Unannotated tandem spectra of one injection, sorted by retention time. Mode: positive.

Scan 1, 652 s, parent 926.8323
107.0834:125 226.9525:331 235.0992:121 362.9199:140 430.9096:161 494.5653:999 495.5663:564 496.5696:136 508.5744:190 522.5922:155 657.5424:134 719.8406:129 728.0770:123 922.8510:136

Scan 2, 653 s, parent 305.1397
100.0765:604 110.8705:428 149.0240:472 184.8945:483 193.1214:472 212.2327:538 223.0314:472 223.2276:494 245.1425:439 260.8857:428 285.2645:472 303.1063:977 303.1396:999 303.1663:472

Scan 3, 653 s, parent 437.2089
135.0075:353 149.0216:609 150.0242:346 204.0861:421 216.9239:571 232.0578:376 232.9074:338 303.9846:368 356.1217:331 368.9933:346 389.1747:391 419.2819:331 434.2837:541 435.2925:999

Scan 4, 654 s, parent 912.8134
121.0714:100 226.9525:137 362.9345:85 441.2953:78 480.5476:385 481.5566:156 494.5652:999 495.5692:199 496.5730:86 508.3241:81 566.8657:103 909.6406:103 910.6553:86 910.6989:132

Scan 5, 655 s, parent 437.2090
184.9030:246 198.9784:226 232.9769:197 252.8770:216 284.2885:212 285.3016:236 300.9701:212 320.8571:231 371.1636:207 397.2289:212 399.2105:202 432.3818:212 434.2903:999 435.2921:221

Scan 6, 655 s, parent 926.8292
158.9586:98 226.9522:175 430.9154:87 447.9126:67 480.5376:54 494.5644:999 495.2142:58 495.5697:620 496.5678:66 508.5724:102 611.8067:58 859.5267:64 860.5609:56 923.9893:77

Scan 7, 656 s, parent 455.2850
158.9628:670 162.9443:518 254.9605:569 306.2025:721 315.1485:531 320.8604:556 352.2859:556 371.1566:999 387.1401:569 391.3293:544 413.2614:582 452.8033:531 453.2469:632 453.2842:518

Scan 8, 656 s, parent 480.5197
149.0314:117 242.2830:117 254.2873:128 256.2937:198 266.1029:128 270.3170:117 312.0747:141 314.0844:119 403.3047:119 441.2980:999 442.2981:280 462.4585:130 463.8076:160 478.3459:133

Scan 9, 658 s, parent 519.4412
170.0520:377 216.9251:524 243.0971:335 271.3129:559 312.9642:328 315.8295:335 371.2299:321 419.4784:349 455.3112:999 477.8549:412 488.8320:335 517.2134:363 517.3148:705 517.3718:901

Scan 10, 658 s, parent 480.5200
149.0267:182 210.1207:163 216.9222:134 242.2817:153 258.3051:131 266.0968:144 270.3206:131 278.1035:137 312.0777:214 394.2011:134 441.2917:999 442.2965:201 477.7809:172 478.3901:172

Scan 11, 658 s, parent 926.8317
226.9498:170 265.9646:57 362.9209:54 430.9127:43 494.5648:999 495.5699:646 496.5696:118 509.4610:46 657.5698:43 719.8595:55 787.8278:42 908.6466:41

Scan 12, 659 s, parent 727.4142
142.9316:809 150.1368:413 164.9194:741 293.9349:551 336.1865:456 455.3148:672 497.8319:439 502.3802:431 571.7393:405 641.3431:448 685.4388:999 686.4367:448 725.3751:534 725.4478:439

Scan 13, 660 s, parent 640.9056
168.0108:258 226.9508:640 273.2079:336 283.2641:999 311.2926:488 319.1275:309 371.1613:449 430.2298:314 569.3198:275 630.0269:275 638.3964:398 638.6018:336 638.6817:280 639.3257:382

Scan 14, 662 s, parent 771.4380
158.9620:249 226.9506:999 362.9271:219 430.9120:170 498.8953:514 537.9067:216 566.8856:293 634.8782:304 668.5778:178 685.3635:178 702.3930:181 702.8489:244 705.9788:161 768.6812:164

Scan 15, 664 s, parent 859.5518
158.9598:142 226.9518:468 231.2043:99 243.9451:170 338.1671:100 441.2978:999 442.3004:269 443.2990:124 494.5649:199 515.8856:118 583.8718:197 719.8409:126 856.4984:122 857.5399:163

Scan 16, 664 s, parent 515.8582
158.9657:426 226.9501:999 243.9437:721 362.9526:487 379.9156:973 441.2863:452 448.8957:495 473.1008:573 477.3171:434 485.2877:460 488.3134:452 513.2997:469 513.3913:478 513.4318:434

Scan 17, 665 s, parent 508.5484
128.0408:260 171.0685:291 199.0942:275 227.2545:265 232.1284:245 407.2321:255 437.2325:367 441.2995:999 442.3028:296 469.3245:270 471.0990:255 505.5445:357 506.3135:331 506.5537:255

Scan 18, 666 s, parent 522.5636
108.0849:758 165.0166:411 184.8883:574 270.3147:638 271.1627:397 284.2917:581 320.8639:347 393.9767:340 395.1705:340 455.3123:999 519.4761:922 520.3266:383 520.4767:709 520.5764:496

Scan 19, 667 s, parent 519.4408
163.0007:233 191.9237:233 227.2035:293 266.2870:309 270.2819:244 302.9873:277 315.2185:320 349.1907:239 381.3002:380 382.3051:244 455.3100:309 503.5321:299 517.3729:787 517.4630:999

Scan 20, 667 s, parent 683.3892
129.9870:505 130.1572:767 135.0098:575 142.9368:535 142.9559:565 158.9669:585 226.9476:999 363.9394:585 380.2339:525 430.9115:515 549.3864:626 613.3461:707 614.3276:626 647.4710:747

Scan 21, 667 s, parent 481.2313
198.9651:89 244.9503:89 296.9007:100 315.1620:92 342.2601:87 344.9198:91 371.1770:87 372.1630:91 411.1127:87 441.2969:999 442.2986:206 442.7529:85 478.2213:100 479.2933:85

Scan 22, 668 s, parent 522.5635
125.1098:328 155.0804:336 170.1325:328 184.8872:427 326.3418:343 350.2061:450 455.3194:999 456.3385:397 518.3395:343 519.3322:343 519.4739:572 519.8539:580 520.4731:854 520.5876:366

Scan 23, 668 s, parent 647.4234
142.9386:999 150.1329:217 158.9635:449 226.9664:195 243.9440:206 362.9267:206 441.2895:228 447.9040:188 471.1001:210 513.8817:188 576.3974:188 644.9343:279 645.3886:402 645.4924:279

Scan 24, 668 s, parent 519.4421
134.9963:244 173.0888:244 184.8953:319 226.9471:324 270.3217:276 280.2291:255 320.8610:255 329.1880:260 488.3396:271 516.3931:239 517.2346:255 517.3647:489 517.4609:999 517.5216:351

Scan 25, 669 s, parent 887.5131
164.9186:181 226.9546:186 441.2976:435 442.3062:318 455.3134:220 469.3267:482 494.5659:320 495.5665:253 549.2500:269 591.2607:773 608.2656:374 609.2692:999 610.2705:392 611.2766:202

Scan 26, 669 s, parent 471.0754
95.0820:76 116.0522:222 117.0547:76 172.1159:211 265.9626:327 286.0312:103 319.2271:80 333.2157:83 371.1576:93 464.3061:111 465.6922:79 468.7808:77 469.3297:999 469.3773:164

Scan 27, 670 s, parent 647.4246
142.9389:999 158.9627:349 160.9466:214 172.1242:222 226.9535:396 230.2483:262 311.1472:206 362.9253:230 430.9132:218 578.3728:230 580.8546:218 631.4965:238 645.3731:321 645.4811:381

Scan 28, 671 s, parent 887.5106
226.9525:253 441.2914:338 442.3010:243 455.3098:273 469.3234:566 494.5647:250 549.2494:605 550.2585:232 591.2623:593 592.2581:241 608.2612:317 609.2706:999 610.2668:566 885.5552:255

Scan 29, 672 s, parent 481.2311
144.0759:96 173.0806:96 226.9511:101 228.2688:109 262.1667:154 275.1679:103 313.0976:122 315.0858:101 433.3342:107 441.2982:999 442.2996:402 479.2185:163 479.2542:173 479.5261:103

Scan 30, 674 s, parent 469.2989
116.0511:999 148.1897:261 172.1139:709 189.1379:296 265.9628:825 285.0331:325 329.1947:296 385.1618:267 431.7868:290 432.7798:285 466.2613:325 466.5383:604 467.3162:732 467.5374:633

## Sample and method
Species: Cyanobacteria
Instrument: maXis
Preparation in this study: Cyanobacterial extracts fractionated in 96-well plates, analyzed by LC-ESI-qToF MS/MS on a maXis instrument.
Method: LC-ESI-qToF MS/MS, maXis
Project: Cyanobacteria
Repository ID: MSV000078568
